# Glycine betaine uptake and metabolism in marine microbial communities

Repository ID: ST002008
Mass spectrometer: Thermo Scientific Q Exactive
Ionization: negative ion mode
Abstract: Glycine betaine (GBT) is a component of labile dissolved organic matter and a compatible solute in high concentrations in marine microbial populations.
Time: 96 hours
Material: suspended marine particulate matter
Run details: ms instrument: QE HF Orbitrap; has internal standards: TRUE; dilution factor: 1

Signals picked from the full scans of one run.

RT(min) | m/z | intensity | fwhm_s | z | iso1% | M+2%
8.96 | 145.051 | 6.7e5 | 16 | - | - | -
8.98 | 60.983 | 9.2e5 | 5 | - | - | -
9.04 | 61.001 | 8.5e5 | 10 | - | - | -
9.07 | 60.983 | 8.3e5 | 19 | - | - | -
9.18 | 155.001 | 4.6e6 | 29 | - | - | -
9.21 | 197.808 | 1.2e7 | 5 | - | - | -
9.21 | 61.987 | 2.5e6 | 12 | - | - | -
9.29 | 61.987 | 2.6e6 | 6 | - | - | -
9.29 | 152.995 | 1.3e6 | 11 | - | - | -
9.45 | 61.987 | 2.8e6 | 9 | - | - | -
9.54 | 197.807 | 1.0e8 | 6 | - | - | -
9.54 | 132.867 | 3.3e6 | 4 | - | - | -
9.54 | 61.987 | 3.2e6 | 12 | - | - | -
9.54 | 92.927 | 2.4e6 | 60 | - | - | -
9.54 | 134.864 | 2.2e6 | 4 | - | - | -
9.54 | 94.924 | 1.5e6 | 70 | - | - | -
9.54 | 136.862 | 8.6e5 | 4 | - | - | -
9.62 | 96.969 | 1.0e7 | 51 | 1 | 1 | -
9.63 | 70.945 | 1.1e6 | 20 | - | - | -
9.63 | 72.942 | 1.0e6 | 22 | - | - | -
9.68 | 98.966 | 4.1e6 | 49 | - | - | -
9.71 | 244.083 | 2.7e6 | 12 | 1 | 12 | -
9.73 | 146.866 | 7.6e5 | 53 | - | - | -
9.73 | 144.869 | 6.5e5 | 55 | - | - | -
9.76 | 130.888 | 1.0e7 | 15 | 1 | 11 | 41
9.76 | 128.891 | 8.6e6 | 16 | 1 | 12 | -
9.76 | 154.017 | 3.8e6 | 14 | - | - | -
9.76 | 134.883 | 6.5e5 | 15 | - | - | -
9.77 | 155.910 | 8.0e5 | 7 | 1 | 12 | 88
9.82 | 60.983 | 1.4e6 | 9 | - | - | -
9.82 | 169.833 | 7.0e5 | 6 | - | - | -
9.84 | 60.008 | 1.9e6 | 8 | - | - | -
9.84 | 60.870 | 6.6e5 | 4 | - | - | -
9.85 | 61.000 | 1.4e6 | 26 | - | - | -
9.90 | 60.983 | 1.4e6 | 11 | - | - | -
9.91 | 167.012 | 4.9e6 | 35 | - | - | -
9.93 | 60.008 | 2.0e6 | 104 | - | - | -
9.99 | 107.035 | 1.2e6 | 4 | - | - | -
10.00 | 106.040 | 5.4e6 | 6 | 1 | 4 | -
10.00 | 145.051 | 6.3e5 | 8 | - | - | -
10.02 | 83.024 | 1.2e6 | 6 | - | - | -
10.02 | 132.056 | 1.2e6 | 5 | - | - | -
10.02 | 109.040 | 1.1e6 | 6 | - | - | -
10.07 | 60.988 | 7.0e6 | 36 | - | - | -
10.07 | 135.029 | 4.4e6 | 14 | - | - | -
10.07 | 115.003 | 1.8e6 | 16 | - | - | -
10.11 | 60.983 | 1.4e6 | 6 | - | - | -
10.13 | 74.993 | 1.2e6 | 23 | - | - | -
10.19 | 109.040 | 1.1e6 | 5 | - | - | -
10.19 | 83.024 | 1.1e6 | 5 | - | - | -
10.21 | 106.040 | 4.7e6 | 4 | - | - | -
10.21 | 107.035 | 1.8e6 | 5 | - | - | -
10.21 | 60.983 | 1.2e6 | 8 | - | - | -
10.22 | 61.000 | 1.3e6 | 23 | - | - | -
10.29 | 61.114 | 8.2e5 | 9 | - | - | -
10.29 | 60.870 | 7.9e5 | 8 | - | - | -
10.30 | 132.056 | 1.3e6 | 6 | - | - | -
10.30 | 145.051 | 1.1e6 | 4 | - | - | -
10.30 | 91.029 | 8.4e5 | 6 | - | - | -
10.30 | 131.035 | 7.6e5 | 5 | - | - | -
10.30 | 130.040 | 6.2e5 | 5 | - | - | -
10.38 | 60.983 | 1.2e6 | 6 | - | - | -
10.45 | 60.983 | 1.1e6 | 6 | - | - | -
10.47 | 106.040 | 5.8e6 | 4 | - | - | -
10.47 | 107.035 | 2.1e6 | 3 | - | - | -
10.47 | 83.024 | 1.7e6 | 4 | - | - | -
10.47 | 109.040 | 1.4e6 | 4 | - | - | -
10.47 | 132.056 | 1.1e6 | 4 | - | - | -
10.47 | 145.051 | 8.6e5 | 4 | - | - | -
10.47 | 91.029 | 7.9e5 | 4 | - | - | -
10.48 | 245.043 | 3.8e6 | 12 | 1 | 7 | -
10.50 | 181.071 | 1.5e6 | 13 | - | - | -
10.56 | 61.001 | 1.4e6 | 14 | - | - | -
10.58 | 253.093 | 2.3e6 | 13 | 1 | 13 | -
10.58 | 60.983 | 1.6e6 | 20 | - | - | -
10.64 | 124.006 | 8.7e5 | 3 | - | - | -
10.70 | 116.927 | 6.7e5 | 78 | - | - | -
10.72 | 61.987 | 2.5e6 | 63 | - | - | -
10.73 | 172.957 | 2.2e6 | 12 | - | - | -
10.75 | 154.946 | 9.1e5 | 11 | - | - | -
10.76 | 94.979 | 9.7e6 | 20 | - | - | -
10.76 | 76.969 | 1.1e6 | 18 | - | - | -
10.78 | 60.870 | 8.4e5 | 7 | - | - | -
10.78 | 61.114 | 8.2e5 | 13 | - | - | -
10.79 | 60.983 | 9.1e5 | 5 | - | - | -
10.81 | 124.006 | 2.0e7 | 14 | 1 | 3 | 5
10.81 | 60.996 | 7.2e6 | 101 | - | - | -
10.85 | 60.983 | 1.3e6 | 3 | - | - | -
10.87 | 61.002 | 8.7e5 | 5 | - | - | -
10.89 | 128.031 | 1.3e6 | 17 | - | - | -
10.90 | 60.983 | 1.1e6 | 6 | - | - | -
10.92 | 128.032 | 1.1e6 | 4 | - | - | -
10.93 | 60.870 | 7.1e5 | 7 | - | - | -
10.96 | 60.988 | 7.0e6 | 106 | - | - | -
10.99 | 345.131 | 7.4e5 | 11 | - | - | -
11.04 | 61.000 | 1.4e6 | 47 | - | - | -
11.05 | 106.040 | 3.9e6 | 8 | - | - | -
11.05 | 121.028 | 1.1e6 | 8 | 1 | 13 | -
11.05 | 80.964 | 8.2e5 | 167 | - | - | -
11.08 | 60.983 | 1.4e6 | 11 | - | - | -
11.12 | 165.019 | 3.5e6 | 16 | 1 | 8 | -
11.12 | 60.870 | 8.1e5 | 9 | - | - | -
11.13 | 121.028 | 1.3e6 | 11 | - | - | -
11.13 | 90.970 | 1.2e6 | 85 | - | - | -
11.29 | 106.040 | 5.9e6 | 8 | - | - | -
11.29 | 107.035 | 2.1e6 | 10 | - | - | -
11.29 | 145.051 | 1.2e6 | 6 | - | - | -
11.29 | 91.029 | 8.4e5 | 10 | - | - | -
11.29 | 131.035 | 6.3e5 | 7 | - | - | -
11.30 | 132.056 | 1.2e6 | 11 | - | - | -
11.32 | 83.024 | 1.5e6 | 8 | - | - | -
11.32 | 109.040 | 1.4e6 | 10 | - | - | -
11.33 | 60.983 | 1.4e6 | 12 | - | - | -
11.36 | 60.870 | 8.7e5 | 17 | - | - | -
11.38 | 155.058 | 6.5e5 | 20 | - | - | -
11.39 | 106.040 | 3.9e6 | 12 | - | - | -
11.39 | 65.013 | 7.8e5 | 4 | - | - | -
11.47 | 61.000 | 1.4e6 | 23 | - | - | -
11.50 | 60.983 | 1.3e6 | 11 | - | - | -
11.51 | 90.970 | 1.2e6 | 43 | - | - | -
11.61 | 61.987 | 1.8e6 | 16 | - | - | -
11.62 | 60.870 | 8.4e5 | 8 | - | - | -
11.64 | 318.096 | 8.4e5 | 12 | - | - | -
11.65 | 145.061 | 7.0e5 | 10 | - | - | -
11.67 | 61.001 | 1.3e6 | 10 | - | - | -
11.69 | 171.006 | 1.1e6 | 12 | - | - | -
11.72 | 60.983 | 1.4e6 | 17 | - | - | -
11.72 | 331.115 | 7.0e5 | 12 | - | - | -
11.73 | 106.040 | 7.7e6 | 4 | - | - | -
11.73 | 107.035 | 2.4e6 | 4 | - | - | -
11.73 | 83.024 | 2.1e6 | 4 | - | - | -
11.73 | 109.040 | 1.9e6 | 4 | - | - | -
11.73 | 65.013 | 1.5e6 | 4 | - | - | -
11.73 | 145.051 | 1.3e6 | 4 | - | - | -
11.73 | 91.029 | 9.3e5 | 4 | - | - | -
11.73 | 131.035 | 7.6e5 | 4 | - | - | -
11.73 | 136.051 | 7.1e5 | 4 | - | - | -
11.73 | 68.013 | 7.0e5 | 5 | - | - | -
11.73 | 92.024 | 6.7e5 | 5 | - | - | -
11.73 | 122.035 | 6.2e5 | 7 | - | - | -
11.78 | 61.000 | 1.3e6 | 15 | - | - | -
11.81 | 60.996 | 6.7e6 | 46 | - | - | -
11.82 | 60.008 | 1.6e6 | 22 | - | - | -
11.90 | 211.037 | 9.2e5 | 12 | - | - | -
11.92 | 353.149 | 3.8e6 | 11 | - | - | -
11.93 | 351.041 | 1.4e6 | 15 | - | - | -
11.95 | 60.870 | 7.8e5 | 15 | - | - | -
12.04 | 61.000 | 1.4e6 | 25 | - | - | -
12.11 | 317.055 | 1.7e7 | 11 | 1 | 10 | 5
12.12 | 60.983 | 1.4e6 | 17 | - | - | -
12.14 | 146.045 | 5.1e6 | 12 | 1 | 7 | -
12.14 | 128.034 | 7.2e5 | 7 | - | - | -
12.14 | 102.055 | 6.9e5 | 12 | - | - | -
12.26 | 60.870 | 8.0e5 | 5 | - | - | -
12.27 | 214.048 | 1.0e6 | 12 | - | - | -
12.29 | 60.008 | 1.6e6 | 41 | - | - | -
12.34 | 132.029 | 1.1e6 | 13 | - | - | -
12.38 | 109.040 | 1.2e6 | 6 | - | - | -
12.38 | 145.051 | 7.2e5 | 5 | - | - | -
12.40 | 60.870 | 7.6e5 | 11 | - | - | -
12.43 | 60.983 | 1.1e6 | 5 | - | - | -
12.46 | 106.040 | 5.0e6 | 15 | 1 | 6 | -
12.46 | 61.000 | 1.4e6 | 25 | - | - | -
12.48 | 121.043 | 4.6e6 | 11 | 1 | 5 | -
12.48 | 117.018 | 1.2e6 | 12 | - | - | -
12.48 | 171.015 | 6.8e5 | 11 | - | - | -
12.50 | 83.024 | 1.3e6 | 13 | - | - | -
12.53 | 107.035 | 1.8e6 | 8 | - | - | -
12.53 | 60.983 | 1.5e6 | 7 | - | - | -
12.53 | 132.056 | 1.3e6 | 8 | - | - | -
12.53 | 91.029 | 6.7e5 | 29 | - | - | -
12.53 | 61.017 | 6.4e5 | 6 | - | - | -
12.58 | 171.006 | 8.9e5 | 16 | - | - | -
12.61 | 106.040 | 2.6e6 | 6 | - | - | -
12.67 | 60.983 | 1.3e6 | 14 | - | - | -
12.69 | 90.970 | 1.4e6 | 66 | - | - | -
12.75 | 353.150 | 3.0e6 | 13 | - | - | -
12.75 | 60.983 | 1.5e6 | 16 | - | - | -
12.77 | 106.040 | 4.2e6 | 4 | - | - | -
12.77 | 107.035 | 1.7e6 | 4 | - | - | -
12.77 | 145.051 | 8.7e5 | 4 | - | - | -
12.79 | 80.964 | 7.0e5 | 36 | - | - | -
12.87 | 165.019 | 2.5e6 | 10 | 1 | 8 | -
12.87 | 61.001 | 1.2e6 | 11 | - | - | -
12.88 | 60.996 | 7.5e6 | 50 | - | - | -
12.94 | 61.000 | 1.4e6 | 26 | - | - | -
12.96 | 60.008 | 1.8e6 | 44 | - | - | -
12.96 | 109.040 | 1.6e6 | 11 | - | - | -
12.97 | 91.029 | 6.3e5 | 4 | - | - | -
12.99 | 60.983 | 1.4e6 | 10 | - | - | -
13.04 | 133.013 | 1.0e6 | 14 | - | - | -
13.08 | 60.870 | 7.3e5 | 6 | - | - | -
13.10 | 145.051 | 7.4e5 | 5 | - | - | -
13.12 | 74.993 | 1.7e6 | 185 | - | - | -
13.13 | 61.001 | 1.3e6 | 12 | - | - | -
13.19 | 60.983 | 1.3e6 | 11 | - | - | -
13.23 | 65.013 | 6.8e5 | 7 | - | - | -
13.27 | 60.870 | 6.5e5 | 6 | - | - | -
13.32 | 106.040 | 6.7e6 | 11 | 1 | 5 | -
13.32 | 109.040 | 1.6e6 | 8 | - | - | -
13.32 | 83.024 | 1.5e6 | 7 | - | - | -
13.32 | 91.029 | 9.8e5 | 12 | - | - | -
13.32 | 163.062 | 6.8e5 | 4 | - | - | -
13.32 | 92.024 | 6.6e5 | 13 | - | - | -
13.33 | 65.013 | 9.7e5 | 3 | - | - | -
13.37 | 61.000 | 1.3e6 | 20 | - | - | -
13.44 | 107.035 | 2.3e6 | 13 | - | - | -
13.44 | 132.056 | 1.4e6 | 12 | - | - | -
13.44 | 145.051 | 1.0e6 | 5 | - | - | -
13.44 | 131.035 | 7.0e5 | 5 | - | - | -
13.51 | 90.970 | 1.5e6 | 41 | - | - | -
13.51 | 60.870 | 6.6e5 | 13 | - | - | -
13.58 | 60.870 | 7.1e5 | 7 | - | - | -
13.62 | 60.983 | 1.5e6 | 14 | - | - | -
13.65 | 74.993 | 1.6e6 | 43 | - | - | -
13.66 | 61.001 | 1.5e6 | 20 | - | - | -
13.79 | 131.035 | 7.1e5 | 6 | - | - | -
13.82 | 60.983 | 1.1e6 | 3 | - | - | -
13.87 | 83.024 | 1.2e6 | 8 | - | - | -
13.87 | 60.870 | 6.3e5 | 12 | - | - | -
13.87 | 65.013 | 6.2e5 | 4 | - | - | -
13.90 | 109.040 | 1.3e6 | 9 | - | - | -
13.90 | 132.056 | 9.2e5 | 10 | - | - | -
13.93 | 145.051 | 7.3e5 | 8 | - | - | -
13.94 | 140.976 | 6.7e6 | 5 | - | - | -
13.94 | 95.983 | 3.4e6 | 5 | - | - | -
13.99 | 60.983 | 1.6e6 | 19 | - | - | -
14.01 | 60.967 | 8.7e5 | 11 | - | - | -
14.04 | 176.916 | 1.3e6 | 16 | - | - | -
14.05 | 79.956 | 3.6e6 | 14 | - | - | -
14.05 | 216.897 | 1.7e6 | 18 | 1 | 17 | 17
14.07 | 96.959 | 8.2e8 | 15 | 1 | 0 | 5
14.07 | 314.865 | 3.8e6 | 14 | 1 | 16 | 23
14.07 | 216.909 | 3.4e6 | 17 | - | - | -
14.07 | 195.926 | 2.1e6 | 17 | - | - | -
14.07 | 96.714 | 9.3e5 | 7 | - | - | -
14.08 | 194.927 | 1.5e8 | 15 | 1 | 0 | 9
14.08 | 97.958 | 7.1e6 | 14 | - | - | -
14.08 | 330.842 | 1.2e6 | 14 | - | - | -
14.08 | 97.205 | 9.4e5 | 8 | - | - | -
14.08 | 60.870 | 8.4e5 | 15 | - | - | -
14.08 | 292.895 | 6.6e5 | 11 | - | - | -
14.10 | 106.040 | 5.6e6 | 5 | - | - | -
14.10 | 107.035 | 2.5e6 | 5 | - | - | -
14.10 | 96.941 | 1.4e6 | 16 | - | - | -
14.10 | 176.997 | 6.7e5 | 6 | - | - | -
14.12 | 60.992 | 7.6e8 | 707 | - | - | -
14.12 | 152.917 | 8.3e5 | 25 | - | - | -
14.15 | 96.977 | 1.2e6 | 14 | - | - | -
14.18 | 96.942 | 8.2e5 | 6 | - | - | -
14.20 | 60.988 | 8.3e6 | 131 | - | - | -
14.21 | 60.983 | 1.5e6 | 13 | - | - | -
14.24 | 60.008 | 1.8e6 | 108 | - | - | -
14.24 | 136.939 | 1.7e6 | 25 | - | - | -
14.26 | 61.995 | 1.1e7 | 707 | - | - | -
14.26 | 62.996 | 8.2e6 | 707 | - | - | -
14.26 | 88.987 | 1.9e6 | 16 | - | - | -
14.26 | 61.001 | 1.6e6 | 21 | - | - | -
14.26 | 118.941 | 1.4e6 | 26 | - | - | -
14.26 | 60.982 | 9.3e5 | 8 | - | - | -
14.32 | 60.870 | 8.2e5 | 10 | - | - | -
14.40 | 60.870 | 7.7e5 | 10 | - | - | -
14.44 | 83.024 | 2.7e6 | 9 | - | - | -
14.44 | 65.013 | 9.6e5 | 10 | - | - | -
14.44 | 163.062 | 7.6e5 | 12 | - | - | -
14.47 | 106.040 | 8.2e6 | 16 | 1 | 5 | -
14.47 | 107.035 | 3.1e6 | 12 | - | - | -
14.47 | 109.040 | 2.3e6 | 16 | 1 | 7 | -
14.47 | 136.051 | 7.7e5 | 10 | - | - | -
14.47 | 131.035 | 7.6e5 | 10 | - | - | -
14.47 | 121.051 | 7.5e5 | 8 | - | - | -
14.47 | 92.024 | 7.0e5 | 15 | - | - | -
14.47 | 120.056 | 6.6e5 | 8 | - | - | -
14.52 | 60.983 | 1.3e6 | 14 | - | - | -
14.53 | 90.970 | 1.4e6 | 19 | - | - | -
14.53 | 145.051 | 1.2e6 | 4 | - | - | -
14.53 | 130.040 | 6.5e5 | 4 | - | - | -
14.61 | 213.078 | 3.7e6 | 707 | - | - | -
14.61 | 214.071 | 1.6e6 | 706 | - | - | -
14.61 | 61.000 | 1.5e6 | 15 | - | - | -
14.61 | 80.964 | 9.6e5 | 125 | - | - | -
14.63 | 90.970 | 1.7e6 | 20 | - | - | -
14.68 | 83.024 | 2.0e6 | 5 | - | - | -
14.68 | 61.002 | 9.4e5 | 4 | - | - | -
14.71 | 60.870 | 6.7e5 | 11 | - | - | -
14.74 | 65.013 | 1.3e6 | 6 | - | - | -
14.82 | 60.870 | 8.5e5 | 5 | - | - | -
14.90 | 60.983 | 1.4e6 | 8 | - | - | -
14.90 | 130.040 | 7.6e5 | 8 | - | - | -
14.91 | 132.056 | 2.0e6 | 8 | 1 | 10 | -
14.91 | 91.029 | 1.4e6 | 9 | - | - | -
14.91 | 148.051 | 1.1e6 | 8 | - | - | -
14.91 | 120.056 | 1.0e6 | 8 | - | - | -
14.91 | 131.035 | 1.0e6 | 8 | - | - | -
14.91 | 134.035 | 8.5e5 | 8 | - | - | -
14.91 | 163.062 | 8.4e5 | 8 | - | - | -
14.91 | 171.067 | 8.2e5 | 8 | - | - | -
14.91 | 121.051 | 8.2e5 | 8 | - | - | -
14.91 | 60.870 | 7.5e5 | 6 | - | - | -
14.91 | 157.051 | 7.4e5 | 8 | - | - | -
14.91 | 118.040 | 7.2e5 | 8 | - | - | -
14.91 | 159.067 | 6.4e5 | 9 | - | - | -
14.93 | 106.040 | 1.2e7 | 8 | 1 | 5 | -
14.93 | 107.035 | 4.5e6 | 8 | - | - | -
14.93 | 109.040 | 3.5e6 | 8 | - | - | -
14.93 | 83.024 | 3.1e6 | 5 | - | - | -
14.93 | 145.051 | 2.5e6 | 5 | - | - | -
14.93 | 68.013 | 1.4e6 | 4 | - | - | -
14.93 | 136.051 | 1.2e6 | 8 | - | - | -
14.93 | 65.013 | 1.2e6 | 6 | - | - | -
14.93 | 82.029 | 1.1e6 | 8 | - | - | -
14.93 | 92.024 | 1.1e6 | 8 | - | - | -
14.93 | 122.035 | 1.1e6 | 7 | - | - | -
14.93 | 105.045 | 9.2e5 | 8 | - | - | -
14.93 | 150.066 | 8.0e5 | 8 | - | - | -
14.93 | 123.055 | 7.8e5 | 8 | - | - | -
14.93 | 107.024 | 7.8e5 | 4 | - | - | -
14.93 | 81.045 | 7.7e5 | 7 | - | - | -
14.93 | 82.040 | 7.4e5 | 8 | - | - | -
14.93 | 147.067 | 6.5e5 | 6 | - | - | -
15.09 | 60.983 | 1.3e6 | 22 | - | - | -
15.23 | 61.001 | 1.2e6 | 6 | - | - | -
15.25 | 60.988 | 7.7e6 | 75 | - | - | -
15.25 | 96.959 | 7.4e5 | 51 | - | - | -
15.26 | 60.996 | 6.9e6 | 62 | - | - | -
15.28 | 60.983 | 1.4e6 | 7 | - | - | -
15.36 | 60.870 | 7.0e5 | 6 | - | - | -
15.37 | 60.983 | 1.3e6 | 14 | - | - | -
15.39 | 90.970 | 1.6e6 | 8 | - | - | -
15.45 | 106.040 | 5.5e6 | 7 | - | - | -
15.45 | 90.970 | 1.6e6 | 12 | - | - | -
15.45 | 109.040 | 1.3e6 | 10 | - | - | -
15.45 | 91.029 | 9.5e5 | 6 | - | - | -
15.47 | 107.035 | 1.9e6 | 6 | - | - | -
15.47 | 132.056 | 1.1e6 | 8 | - | - | -
15.47 | 145.051 | 7.1e5 | 10 | - | - | -
15.47 | 60.870 | 6.3e5 | 5 | - | - | -
15.53 | 116.927 | 1.6e6 | 14 | - | - | -
15.58 | 61.000 | 1.4e6 | 11 | - | - | -
15.62 | 61.001 | 6.6e5 | 10 | - | - | -
15.64 | 60.983 | 1.2e6 | 8 | - | - | -
15.65 | 116.927 | 1.8e6 | 8 | - | - | -
15.69 | 90.970 | 1.5e6 | 6 | - | - | -
15.69 | 60.870 | 8.4e5 | 13 | - | - | -
15.76 | 107.035 | 2.1e6 | 5 | - | - | -
15.76 | 145.051 | 8.6e5 | 6 | - | - | -
15.76 | 131.035 | 6.9e5 | 5 | - | - | -
15.81 | 61.001 | 1.4e6 | 6 | - | - | -
15.81 | 60.870 | 7.1e5 | 4 | - | - | -
15.83 | 90.970 | 1.6e6 | 9 | - | - | -
15.83 | 60.983 | 1.4e6 | 16 | - | - | -
15.87 | 83.024 | 1.4e6 | 9 | - | - | -
15.87 | 61.001 | 1.3e6 | 19 | - | - | -
15.89 | 209.009 | 7.6e5 | 8 | - | - | -
15.91 | 65.013 | 7.7e5 | 8 | - | - | -
15.92 | 60.870 | 7.5e5 | 4 | - | - | -
16.01 | 90.970 | 1.7e6 | 20 | - | - | -
16.03 | 60.983 | 1.2e6 | 12 | - | - | -
16.06 | 60.870 | 8.8e5 | 11 | - | - | -
16.08 | 61.114 | 9.2e5 | 28 | - | - | -
16.09 | 60.983 | 1.3e6 | 4 | - | - | -
16.11 | 106.040 | 5.5e6 | 11 | 1 | 6 | -
16.11 | 107.035 | 2.1e6 | 10 | - | - | -
16.11 | 61.000 | 1.4e6 | 32 | - | - | -
16.11 | 132.056 | 1.3e6 | 10 | 1 | 9 | -
16.11 | 145.051 | 1.0e6 | 7 | - | - | -
16.11 | 131.035 | 7.0e5 | 8 | - | - | -
16.12 | 109.040 | 1.4e6 | 11 | - | - | -
16.12 | 83.024 | 1.4e6 | 4 | - | - | -
16.17 | 60.870 | 8.4e5 | 16 | - | - | -
16.19 | 60.983 | 1.3e6 | 10 | - | - | -
16.22 | 61.004 | 8.5e5 | 8 | - | - | -
16.27 | 60.983 | 1.5e6 | 11 | - | - | -
16.33 | 107.035 | 1.3e6 | 5 | - | - | -
16.39 | 90.970 | 1.7e6 | 9 | - | - | -
16.46 | 90.970 | 1.6e6 | 5 | - | - | -
16.49 | 145.051 | 8.8e5 | 8 | - | - | -
16.55 | 90.970 | 1.6e6 | 8 | - | - | -
16.57 | 60.983 | 1.4e6 | 11 | - | - | -
16.65 | 60.870 | 6.8e5 | 7 | - | - | -
16.69 | 107.035 | 1.9e6 | 8 | - | - | -
16.69 | 109.040 | 1.4e6 | 12 | - | - | -
16.69 | 83.024 | 1.3e6 | 11 | - | - | -
16.69 | 91.029 | 9.4e5 | 8 | - | - | -
16.69 | 145.051 | 8.2e5 | 8 | - | - | -
16.69 | 65.013 | 7.0e5 | 4 | - | - | -
16.74 | 61.000 | 1.5e6 | 17 | - | - | -
16.79 | 106.040 | 6.6e6 | 4 | - | - | -
16.79 | 109.040 | 2.1e6 | 4 | - | - | -
16.79 | 90.970 | 1.8e6 | 21 | - | - | -
16.79 | 83.024 | 1.8e6 | 4 | - | - | -
16.79 | 132.056 | 1.4e6 | 4 | - | - | -
16.79 | 65.013 | 8.1e5 | 7 | - | - | -
16.79 | 148.051 | 6.9e5 | 22 | - | - | -
16.79 | 105.045 | 6.4e5 | 5 | - | - | -
16.80 | 60.983 | 1.2e6 | 8 | - | - | -
16.85 | 60.984 | 1.3e6 | 10 | - | - | -
16.97 | 60.008 | 1.6e6 | 107 | - | - | -
16.99 | 60.870 | 8.2e5 | 11 | - | - | -
17.01 | 106.040 | 6.4e6 | 7 | 1 | 6 | -
